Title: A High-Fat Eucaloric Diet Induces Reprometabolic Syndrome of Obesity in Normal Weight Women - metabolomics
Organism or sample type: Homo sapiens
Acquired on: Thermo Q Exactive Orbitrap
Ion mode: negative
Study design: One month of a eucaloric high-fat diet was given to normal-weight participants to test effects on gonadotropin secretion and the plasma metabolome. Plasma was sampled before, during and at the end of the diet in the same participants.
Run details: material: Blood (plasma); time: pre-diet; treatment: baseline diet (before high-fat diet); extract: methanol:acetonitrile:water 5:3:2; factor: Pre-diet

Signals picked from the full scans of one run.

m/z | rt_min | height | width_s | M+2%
317.216 | 1.83 | 4.6e4 | 2 | -
327.218 | 1.83 | 4.2e4 | 4 | -
216.853 | 1.84 | 1.9e5 | 12 | -
158.938 | 1.84 | 8.0e4 | 8 | -
183.175 | 1.84 | 6.8e4 | 4 | -
297.037 | 1.84 | 5.6e4 | 4 | -
680.343 | 1.84 | 5.4e4 | 4 | -
377.077 | 1.84 | 3.7e5 | 4 | -
89.023 | 1.84 | 3.6e5 | 21 | -
223.101 | 1.84 | 2.9e5 | 4 | -
128.034 | 1.84 | 2.2e5 | 24 | -
195.905 | 1.84 | 2.1e5 | 10 | -
116.933 | 1.84 | 1.3e5 | 12 | -
163.079 | 1.84 | 1.3e5 | 3 | -
355.029 | 1.84 | 1.2e5 | 4 | -
255.196 | 1.84 | 7.0e4 | 4 | -
196.901 | 1.84 | 6.7e4 | 9 | -
116.961 | 1.84 | 5.8e4 | 9 | -
108.044 | 1.84 | 5.0e4 | 7 | -
327.094 | 1.84 | 4.7e4 | 4 | -
99.007 | 1.84 | 4.6e4 | 9 | -
142.040 | 1.84 | 4.3e4 | 6 | -
297.083 | 1.84 | 4.0e4 | 3 | -
145.032 | 1.84 | 3.9e4 | 7 | -
115.075 | 1.85 | 3.7e5 | 29 | -
135.970 | 1.85 | 3.6e5 | 14 | -
115.039 | 1.85 | 2.7e5 | 20 | -
87.007 | 1.85 | 2.5e5 | 19 | -
129.055 | 1.85 | 2.5e5 | 20 | -
353.032 | 1.85 | 2.3e5 | 4 | -
101.023 | 1.85 | 1.9e5 | 25 | -
434.991 | 1.85 | 1.8e5 | 4 | -
301.049 | 1.85 | 1.7e5 | 4 | -
114.935 | 1.85 | 1.5e5 | 13 | -
87.044 | 1.85 | 1.5e5 | 32 | -
380.051 | 1.85 | 1.2e5 | 4 | -
368.033 | 1.85 | 1.2e5 | 5 | -
142.050 | 1.85 | 7.3e4 | 16 | -
563.075 | 1.85 | 7.0e4 | 3 | -
310.165 | 1.85 | 5.0e4 | 2 | -
111.044 | 1.85 | 4.6e4 | 7 | -
116.920 | 1.85 | 4.5e4 | 7 | -
167.071 | 1.85 | 4.2e4 | 4 | -
391.027 | 1.85 | 4.0e4 | 3 | -
104.953 | 1.85 | 3.4e4 | 8 | -
174.055 | 1.86 | 6.2e4 | 3 | -
107.037 | 1.86 | 5.5e4 | 11 | -
99.044 | 1.86 | 4.2e4 | 9 | -
71.012 | 1.86 | 3.3e5 | 20 | -
184.915 | 1.86 | 2.1e5 | 10 | -
383.007 | 1.86 | 1.9e5 | 5 | -
209.085 | 1.86 | 1.6e5 | 4 | -
163.079 | 1.86 | 1.3e5 | 2 | -
416.981 | 1.86 | 1.2e5 | 4 | -
329.047 | 1.86 | 1.2e5 | 6 | -
378.996 | 1.86 | 1.1e5 | 5 | -
102.955 | 1.86 | 1.0e5 | 16 | -
369.029 | 1.86 | 8.2e4 | 4 | -
249.116 | 1.86 | 8.1e4 | 5 | -
162.019 | 1.86 | 7.7e4 | 5 | -
431.048 | 1.86 | 7.6e4 | 3 | -
117.054 | 1.86 | 7.0e4 | 18 | -
192.911 | 1.86 | 6.7e4 | 6 | -
74.989 | 1.86 | 6.4e4 | 11 | -
426.999 | 1.86 | 6.2e4 | 3 | -
92.973 | 1.86 | 3.8e4 | 6 | -
359.011 | 1.87 | 3.5e5 | 4 | -
343.140 | 1.87 | 3.5e5 | 2 | -
297.135 | 1.87 | 2.7e5 | 2 | -
321.027 | 1.87 | 2.5e5 | 4 | -
152.967 | 1.87 | 2.5e5 | 4 | -
222.066 | 1.87 | 2.4e5 | 3 | -
346.050 | 1.87 | 2.2e5 | 6 | -
381.048 | 1.87 | 1.8e5 | 5 | -
76.968 | 1.87 | 1.7e5 | 4 | -
423.028 | 1.87 | 1.6e5 | 4 | -
347.047 | 1.87 | 1.5e5 | 5 | -
323.039 | 1.87 | 1.5e5 | 6 | -
367.087 | 1.87 | 1.5e5 | 4 | -
116.931 | 1.87 | 1.4e5 | 11 | -
436.989 | 1.87 | 1.4e5 | 4 | -
357.156 | 1.87 | 1.3e5 | 2 | -
119.060 | 1.87 | 8.7e4 | 3 | -
203.056 | 1.87 | 8.3e4 | 5 | -
185.082 | 1.87 | 8.2e4 | 5 | -
111.055 | 1.87 | 8.2e4 | 9 | -
122.024 | 1.87 | 6.5e4 | 21 | -
125.023 | 1.87 | 6.5e4 | 15 | -
389.069 | 1.87 | 6.4e4 | 3 | -
282.084 | 1.87 | 6.3e4 | 3 | -
357.014 | 1.87 | 3.1e5 | 3 | -
425.131 | 1.87 | 2.7e5 | 3 | -
375.053 | 1.87 | 2.6e5 | 5 | -
71.271 | 1.87 | 2.1e5 | 4 | -
116.923 | 1.87 | 2.1e5 | 8 | -
302.099 | 1.87 | 1.9e5 | 4 | -
482.262 | 1.87 | 1.2e5 | 3 | -
489.147 | 1.87 | 1.1e5 | 4 | -
268.072 | 1.87 | 1.1e5 | 4 | -
271.229 | 1.87 | 1.0e5 | 7 | -
369.045 | 1.87 | 9.9e4 | 5 | -
127.039 | 1.87 | 9.9e4 | 19 | -
65.141 | 1.87 | 9.2e4 | 4 | -
74.775 | 1.87 | 8.8e4 | 4 | -
122.974 | 1.87 | 8.5e4 | 15 | -
243.079 | 1.87 | 8.1e4 | 4 | -
115.006 | 1.87 | 6.4e4 | 20 | -
211.025 | 1.87 | 5.7e4 | 4 | -
131.070 | 1.87 | 5.4e4 | 18 | -
389.014 | 1.87 | 5.3e4 | 3 | -
311.224 | 1.87 | 4.7e4 | 4 | -
361.063 | 1.87 | 4.5e4 | 2 | -
507.224 | 1.87 | 4.2e4 | 5 | -
209.004 | 1.87 | 4.2e4 | 4 | -
505.233 | 1.88 | 3.3e5 | 1 | -
353.071 | 1.88 | 2.2e5 | 5 | -
521.119 | 1.88 | 1.7e5 | 3 | -
517.270 | 1.88 | 1.5e5 | 2 | -
537.238 | 1.88 | 1.0e5 | 1 | -
289.084 | 1.88 | 9.9e4 | 5 | -
185.154 | 1.88 | 8.7e4 | 10 | -
435.020 | 1.88 | 7.8e4 | 5 | -
223.046 | 1.88 | 6.7e4 | 4 | -
309.153 | 1.88 | 5.3e4 | 2 | -
122.032 | 1.88 | 1.1e5 | 6 | -
507.157 | 1.88 | 1.0e5 | 2 | -
243.072 | 1.88 | 1.0e5 | 4 | -
289.077 | 1.88 | 8.6e4 | 5 | -
161.082 | 1.88 | 8.6e4 | 4 | -
626.332 | 1.88 | 7.1e4 | 4 | -
596.499 | 1.88 | 6.4e4 | 15 | -
381.103 | 1.88 | 6.3e4 | 2 | -
263.132 | 1.88 | 6.2e4 | 4 | -
200.094 | 1.88 | 6.2e4 | 3 | -
134.957 | 1.89 | 2.0e5 | 4 | -
315.182 | 1.89 | 1.0e5 | 4 | -
269.070 | 1.89 | 8.5e4 | 4 | -
734.412 | 1.89 | 8.1e4 | 4 | -
279.049 | 1.89 | 8.1e4 | 4 | -
195.139 | 1.89 | 6.8e4 | 4 | -
137.023 | 1.89 | 6.8e4 | 13 | -
583.257 | 1.89 | 3.1e5 | 2 | -
780.417 | 1.89 | 2.9e5 | 3 | 22
276.054 | 1.89 | 2.7e5 | 4 | -
281.089 | 1.89 | 2.3e5 | 4 | -
452.279 | 1.89 | 1.8e5 | 5 | -
101.059 | 1.89 | 1.6e5 | 31 | -
524.300 | 1.89 | 1.5e5 | 7 | -
194.988 | 1.89 | 1.4e5 | 6 | -
612.261 | 1.89 | 1.4e5 | 7 | -
278.051 | 1.89 | 9.7e4 | 4 | -
128.003 | 1.89 | 8.9e4 | 19 | -
132.899 | 1.89 | 8.8e4 | 10 | -
113.023 | 1.89 | 8.4e4 | 14 | -
113.059 | 1.89 | 6.8e4 | 22 | -
389.237 | 1.89 | 6.8e4 | 7 | -
481.314 | 1.89 | 6.5e4 | 3 | -
304.070 | 1.89 | 6.5e4 | 4 | -
187.097 | 1.89 | 5.4e4 | 5 | -
375.043 | 1.89 | 4.4e4 | 4 | -
115.002 | 1.89 | 3.7e4 | 4 | -
279.164 | 1.90 | 3.5e5 | 2 | -
297.066 | 1.90 | 2.6e5 | 5 | -
99.924 | 1.90 | 2.3e5 | 19 | -
248.080 | 1.90 | 2.3e5 | 3 | -
551.254 | 1.90 | 1.9e5 | 2 | -
619.289 | 1.90 | 1.9e5 | 2 | -
664.348 | 1.90 | 1.9e5 | 5 | -
609.323 | 1.90 | 1.7e5 | 7 | -
135.894 | 1.90 | 1.7e5 | 10 | -
215.165 | 1.90 | 1.6e5 | 3 | -
512.299 | 1.90 | 1.5e5 | 3 | -
324.094 | 1.90 | 1.4e5 | 4 | -
595.495 | 1.90 | 1.4e5 | 15 | -
595.289 | 1.90 | 1.4e5 | 2 | -
704.379 | 1.90 | 1.1e5 | 7 | -
321.174 | 1.90 | 1.1e5 | 2 | -
275.169 | 1.90 | 1.1e5 | 2 | -
269.212 | 1.90 | 1.0e5 | 10 | -
167.107 | 1.90 | 9.6e4 | 4 | -
566.346 | 1.90 | 8.5e4 | 4 | -
543.340 | 1.90 | 8.2e4 | 4 | -
137.891 | 1.90 | 8.2e4 | 9 | -
590.312 | 1.90 | 6.5e4 | 4 | -
182.988 | 1.90 | 1.7e5 | 5 | -
361.082 | 1.90 | 6.0e4 | 2 | -
323.170 | 1.90 | 5.9e4 | 2 | -
126.904 | 1.90 | 4.8e4 | 2 | -
291.200 | 1.91 | 3.7e5 | 2 | -
225.062 | 1.91 | 2.2e5 | 2 | -
211.046 | 1.91 | 1.9e5 | 2 | -
253.145 | 1.91 | 5.9e4 | 5 | -
134.024 | 1.91 | 5.4e4 | 5 | -
530.302 | 1.92 | 6.4e4 | 3 | -
313.239 | 1.92 | 4.1e4 | 1 | -
261.026 | 1.92 | 9.8e4 | 4 | -
353.201 | 1.93 | 3.6e5 | 2 | -
241.039 | 1.93 | 9.7e4 | 3 | -
409.236 | 1.93 | 5.8e4 | 6 | -
556.326 | 1.93 | 3.7e5 | 6 | -
243.160 | 1.93 | 2.4e5 | 5 | -
397.227 | 1.93 | 1.8e5 | 2 | -
156.066 | 1.93 | 1.3e5 | 3 | -
223.028 | 1.93 | 1.1e5 | 3 | -
172.040 | 1.93 | 1.0e5 | 2 | -
291.145 | 1.93 | 5.9e4 | 4 | -
138.019 | 1.94 | 2.8e5 | 4 | -
622.335 | 1.94 | 1.4e5 | 6 | -
480.310 | 1.94 | 1.4e5 | 6 | -
323.190 | 1.94 | 1.3e5 | 2 | -
297.244 | 1.94 | 1.1e5 | 17 | -
163.096 | 1.94 | 1.1e5 | 6 | -
393.172 | 1.94 | 5.8e4 | 2 | -
650.368 | 1.94 | 4.8e4 | 5 | -
189.058 | 1.94 | 4.5e4 | 2 | -
882.531 | 1.94 | 3.2e5 | 8 | 28
305.216 | 1.94 | 1.6e5 | 2 | -
253.093 | 1.94 | 1.3e5 | 5 | -
305.033 | 1.94 | 1.1e5 | 4 | -
105.018 | 1.94 | 9.3e4 | 27 | -
720.898 | 1.94 | 8.9e4 | 3 | -
449.130 | 1.94 | 6.1e4 | 3 | -
349.205 | 1.94 | 4.6e4 | 2 | -
166.993 | 1.94 | 4.4e4 | 3 | -
624.352 | 1.94 | 4.1e4 | 2 | -
277.148 | 1.94 | 4.0e4 | 3 | -
151.039 | 1.95 | 1.1e5 | 2 | -
313.115 | 1.95 | 9.0e4 | 5 | -
597.305 | 1.95 | 8.7e4 | 2 | -
183.102 | 1.95 | 8.0e4 | 4 | -
305.180 | 1.95 | 7.2e4 | 9 | -
255.160 | 1.95 | 6.4e4 | 6 | -
830.497 | 1.95 | 6.1e4 | 11 | -
602.347 | 1.95 | 5.7e4 | 3 | -
161.913 | 1.95 | 5.3e4 | 5 | -
327.218 | 1.95 | 5.1e4 | 10 | -
581.330 | 1.95 | 4.8e4 | 3 | -
808.514 | 1.95 | 3.6e5 | 9 | -
784.514 | 1.95 | 2.7e5 | 9 | -
747.567 | 1.95 | 2.1e5 | 10 | -
407.208 | 1.95 | 2.0e5 | 2 | -
201.149 | 1.95 | 2.0e5 | 4 | -
500.279 | 1.95 | 1.7e5 | 9 | -
524.279 | 1.95 | 1.7e5 | 16 | -
758.498 | 1.95 | 1.7e5 | 7 | -
782.499 | 1.95 | 1.6e5 | 8 | -
162.099 | 1.95 | 1.6e5 | 5 | -
634.337 | 1.95 | 1.3e5 | 8 | -
588.331 | 1.95 | 9.5e4 | 4 | -
850.525 | 1.95 | 9.4e4 | 6 | -
804.575 | 1.95 | 9.2e4 | 21 | -
303.200 | 1.95 | 7.2e4 | 1 | -
636.351 | 1.95 | 6.0e4 | 6 | -
205.107 | 1.95 | 5.8e4 | 6 | -
762.582 | 1.95 | 5.3e4 | 11 | -
97.613 | 1.95 | 5.0e4 | 7 | -
238.098 | 1.95 | 4.9e4 | 3 | -
857.676 | 1.95 | 4.7e4 | 2 | -
673.482 | 1.95 | 4.0e4 | 3 | -
826.524 | 1.95 | 3.8e4 | 3 | -
297.120 | 1.96 | 3.2e5 | 5 | -
208.105 | 1.96 | 2.6e5 | 6 | -
337.206 | 1.96 | 2.1e5 | 2 | -
806.499 | 1.96 | 1.8e5 | 8 | -
307.195 | 1.96 | 1.7e5 | 2 | -
836.536 | 1.96 | 1.3e5 | 11 | -
116.924 | 1.96 | 1.2e5 | 6 | -
506.325 | 1.96 | 8.5e4 | 12 | -
900.481 | 1.96 | 8.3e4 | 8 | -
576.295 | 1.96 | 7.9e4 | 5 | -
329.197 | 1.96 | 7.9e4 | 3 | -
251.113 | 1.96 | 7.5e4 | 6 | -
284.104 | 1.96 | 6.8e4 | 4 | -
638.369 | 1.96 | 5.5e4 | 10 | -
329.234 | 1.96 | 5.5e4 | 2 | -
225.113 | 1.96 | 5.5e4 | 8 | -
295.086 | 1.96 | 4.9e4 | 5 | -
800.509 | 1.96 | 4.4e4 | 3 | -
150.001 | 1.97 | 2.9e5 | 2 | -
525.282 | 1.97 | 5.4e4 | 8 | -
199.133 | 1.98 | 1.8e5 | 5 | -
580.327 | 1.98 | 1.5e5 | 5 | -
343.071 | 1.98 | 8.6e4 | 9 | -
381.232 | 1.98 | 8.3e4 | 2 | -
375.258 | 1.98 | 4.8e4 | 10 | -
389.237 | 1.98 | 4.2e4 | 7 | -
829.580 | 1.98 | 3.9e4 | 3 | -
590.347 | 1.98 | 5.5e4 | 6 | -
504.310 | 1.98 | 5.5e4 | 6 | -
856.506 | 1.99 | 9.9e4 | 9 | -
526.315 | 1.99 | 9.0e4 | 11 | -
636.262 | 1.99 | 6.9e4 | 6 | -
351.221 | 1.99 | 5.3e4 | 1 | -
636.351 | 1.99 | 4.9e4 | 6 | -
183.175 | 1.99 | 4.1e4 | 2 | -
189.058 | 1.99 | 3.8e4 | 2 | -
802.525 | 1.99 | 3.8e4 | 2 | -
802.561 | 1.99 | 2.7e5 | 21 | -
632.319 | 1.99 | 1.9e5 | 5 | -
321.211 | 1.99 | 1.2e5 | 3 | -
528.310 | 1.99 | 1.1e5 | 10 | -
761.582 | 1.99 | 1.0e5 | 15 | -
666.400 | 1.99 | 8.9e4 | 13 | -
810.526 | 1.99 | 7.3e4 | 11 | -
294.180 | 1.99 | 7.1e4 | 3 | -
646.335 | 1.99 | 6.8e4 | 6 | -
483.246 | 1.99 | 5.3e4 | 5 | -
190.073 | 1.99 | 5.2e4 | 3 | -
419.230 | 1.99 | 5.0e4 | 5 | -
886.554 | 1.99 | 4.1e4 | 2 | -
722.426 | 1.99 | 4.1e4 | 5 | -
283.192 | 2.00 | 2.3e5 | 7 | -
473.283 | 2.00 | 1.9e5 | 2 | -
257.176 | 2.00 | 1.7e5 | 4 | -
152.034 | 2.00 | 1.5e5 | 2 | -
419.248 | 2.00 | 1.4e5 | 9 | -
277.145 | 2.00 | 1.2e5 | 2 | -
524.148 | 2.00 | 9.4e4 | 7 | -
335.227 | 2.00 | 8.5e4 | 3 | -
652.384 | 2.00 | 8.1e4 | 14 | -
528.274 | 2.00 | 7.7e4 | 5 | -
353.217 | 2.00 | 7.3e4 | 3 | -
373.242 | 2.00 | 6.9e4 | 12 | -
357.087 | 2.00 | 4.1e4 | 3 | -
235.101 | 2.01 | 4.1e4 | 4 | -
199.170 | 2.01 | 1.4e5 | 4 | -
299.198 | 2.02 | 1.0e5 | 2 | -
498.263 | 2.02 | 8.4e4 | 3 | -
805.580 | 2.02 | 4.4e4 | 8 | -
667.403 | 2.02 | 4.2e4 | 5 | -
281.140 | 2.02 | 4.1e4 | 2 | -
270.208 | 2.02 | 1.7e5 | 3 | -
286.086 | 2.02 | 5.1e4 | 3 | -
464.315 | 2.02 | 3.9e4 | 3 | -
343.213 | 2.03 | 1.3e5 | 4 | -
257.133 | 2.03 | 5.9e4 | 9 | -
525.149 | 2.03 | 3.4e4 | 2 | -
211.127 | 2.03 | 1.2e5 | 10 | -
417.232 | 2.03 | 8.2e4 | 13 | -
248.961 | 2.03 | 7.9e4 | 14 | -
497.129 | 2.03 | 7.5e4 | 7 | -
599.321 | 2.03 | 6.0e4 | 4 | -
256.847 | 2.03 | 5.2e4 | 8 | -
281.176 | 2.03 | 5.2e4 | 7 | -
268.192 | 2.03 | 4.4e4 | 6 | -
183.934 | 2.03 | 3.9e4 | 3 | -
143.045 | 2.03 | 3.8e4 | 3 | -
215.165 | 2.04 | 2.8e5 | 11 | -
297.047 | 2.04 | 2.2e5 | 2 | -
115.919 | 2.04 | 1.8e5 | 14 | -
501.111 | 2.04 | 1.3e5 | 12 | -
269.176 | 2.04 | 8.7e4 | 10 | -
507.158 | 2.04 | 7.2e4 | 8 | -
315.058 | 2.04 | 6.1e4 | 2 | -
195.102 | 2.04 | 6.0e4 | 3 | -
521.119 | 2.04 | 5.6e4 | 8 | -
157.900 | 2.04 | 5.1e4 | 7 | -
319.195 | 2.04 | 5.0e4 | 7 | -
431.247 | 2.04 | 4.5e4 | 5 | -
263.129 | 2.04 | 4.1e4 | 6 | -
144.922 | 2.05 | 3.2e5 | 14 | -
582.378 | 2.05 | 2.8e5 | 12 | -
503.109 | 2.05 | 2.6e5 | 10 | -
153.091 | 2.05 | 1.3e5 | 4 | -
612.332 | 2.05 | 1.3e5 | 5 | -
142.040 | 2.05 | 8.7e4 | 5 | -
101.932 | 2.05 | 6.1e4 | 12 | -
626.348 | 2.05 | 6.0e4 | 6 | -
447.276 | 2.05 | 6.0e4 | 3 | -
313.166 | 2.05 | 4.2e4 | 6 | -
215.051 | 2.05 | 1.6e5 | 2 | -
145.923 | 2.06 | 3.7e4 | 5 | -
73.028 | 2.06 | 2.0e5 | 40 | -
505.106 | 2.06 | 6.2e4 | 5 | -
291.162 | 2.06 | 5.8e4 | 11 | -
295.228 | 2.06 | 3.9e4 | 3 | -
213.149 | 2.07 | 2.1e5 | 11 | -
237.150 | 2.07 | 7.7e4 | 3 | -
437.291 | 2.07 | 7.5e4 | 3 | -
160.935 | 2.07 | 6.4e4 | 11 | -
101.034 | 2.07 | 6.3e4 | 13 | -
451.307 | 2.07 | 3.8e4 | 2 | -
431.176 | 2.08 | 2.2e5 | 4 | -
285.066 | 2.08 | 1.7e5 | 2 | -
225.025 | 2.08 | 1.2e5 | 2 | -
583.382 | 2.08 | 1.0e5 | 13 | -
311.118 | 2.08 | 9.9e4 | 7 | -
299.187 | 2.08 | 7.7e4 | 3 | -
680.415 | 2.08 | 5.5e4 | 9 | -
168.988 | 2.08 | 4.7e4 | 4 | -
435.242 | 2.08 | 4.6e4 | 10 | -
299.259 | 2.08 | 4.1e4 | 3 | -
224.027 | 2.08 | 1.5e5 | 2 | -
155.107 | 2.08 | 9.8e4 | 7 | -
538.316 | 2.08 | 8.8e4 | 8 | -
91.021 | 2.08 | 5.9e4 | 1 | -
226.181 | 2.08 | 4.1e4 | 1 | -
286.203 | 2.09 | 1.4e5 | 2 | -
272.187 | 2.09 | 5.4e4 | 2 | -
445.192 | 2.09 | 5.1e4 | 2 | -
